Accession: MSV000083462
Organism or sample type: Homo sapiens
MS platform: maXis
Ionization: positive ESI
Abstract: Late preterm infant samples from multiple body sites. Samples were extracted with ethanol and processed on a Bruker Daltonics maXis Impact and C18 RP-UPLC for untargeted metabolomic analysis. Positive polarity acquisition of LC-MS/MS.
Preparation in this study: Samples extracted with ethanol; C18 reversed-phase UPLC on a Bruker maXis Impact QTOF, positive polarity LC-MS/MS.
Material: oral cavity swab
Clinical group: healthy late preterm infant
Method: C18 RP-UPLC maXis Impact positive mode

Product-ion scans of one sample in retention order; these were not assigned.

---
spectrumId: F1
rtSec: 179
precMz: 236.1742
x: [87.0478,105.0392,107.0789,150.1096,150.1342,151.1383,163.0836,179.0112,231.0617,236.1734]
relInt: [10.75,16.89,12.18,5.87,100.00,8.00,4.58,4.04,6.40,20.67]

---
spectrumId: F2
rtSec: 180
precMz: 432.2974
x: [87.0490,89.0641,90.0672,133.0918,134.0950,177.1192,221.1495,249.0740,415.2694]
relInt: [6.60,99.22,5.06,100.00,5.98,31.13,5.29,5.91,13.48]

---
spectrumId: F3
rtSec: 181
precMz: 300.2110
x: [102.0950,105.0370,123.1217,145.0560,159.0714,202.1159,213.0549,216.1306,231.0641,249.0740]
relInt: [56.45,32.18,36.52,47.36,23.84,100.00,25.02,36.57,58.15,29.17]

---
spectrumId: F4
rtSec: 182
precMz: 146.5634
x: [77.0430,91.0577,95.0536,105.0397]
relInt: [22.17,5.26,25.66,100.00]

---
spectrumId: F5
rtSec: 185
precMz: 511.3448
x: [235.0951,265.1523,267.1677,268.1720]
relInt: [4.19,17.99,100.00,14.86]

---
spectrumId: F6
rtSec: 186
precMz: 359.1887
x: [105.0383,106.0421,163.0818,164.0852,199.0733,215.0693,217.0847,218.0864,233.0781,235.0960]
relInt: [94.24,4.74,100.00,11.79,6.16,7.93,23.28,4.45,11.16,35.60]

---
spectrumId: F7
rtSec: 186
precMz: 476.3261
x: [89.0640,90.0676,133.0919,134.0961,177.1204,221.1471,267.1669,459.2987]
relInt: [81.30,4.41,100.00,6.78,44.07,5.94,5.30,14.31]

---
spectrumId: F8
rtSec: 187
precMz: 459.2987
x: [87.0490,89.0644,90.0669,133.0912,134.0944,149.0672,177.1202,233.0856,253.1534,261.1245]
relInt: [10.35,100.00,4.90,78.37,6.52,8.19,25.76,4.81,6.14,4.62]

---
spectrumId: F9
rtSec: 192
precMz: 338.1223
x: [105.0383,149.1028,179.0106,197.0223,207.0689,215.0334,244.0259,261.1166,285.0729,338.1220]
relInt: [65.42,39.76,26.22,46.39,38.03,66.55,42.06,25.36,26.22,100.00]

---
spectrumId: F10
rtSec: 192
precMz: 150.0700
x: [77.0426,95.0533,105.0397,106.0422]
relInt: [24.11,34.69,100.00,10.76]

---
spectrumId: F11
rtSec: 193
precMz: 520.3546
x: [87.0489,89.0641,133.0920,134.0944,177.1200,221.1484,337.1206,503.3257,504.3315]
relInt: [6.68,76.46,100.00,7.98,39.45,4.85,6.29,15.55,5.07]

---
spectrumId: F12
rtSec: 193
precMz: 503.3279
x: [87.0481,89.0638,133.0919,134.0945,177.1199,261.1231,265.1168,265.1537,267.1705,291.1320]
relInt: [13.00,83.25,100.00,8.16,19.13,12.71,7.12,16.06,11.51,7.75]
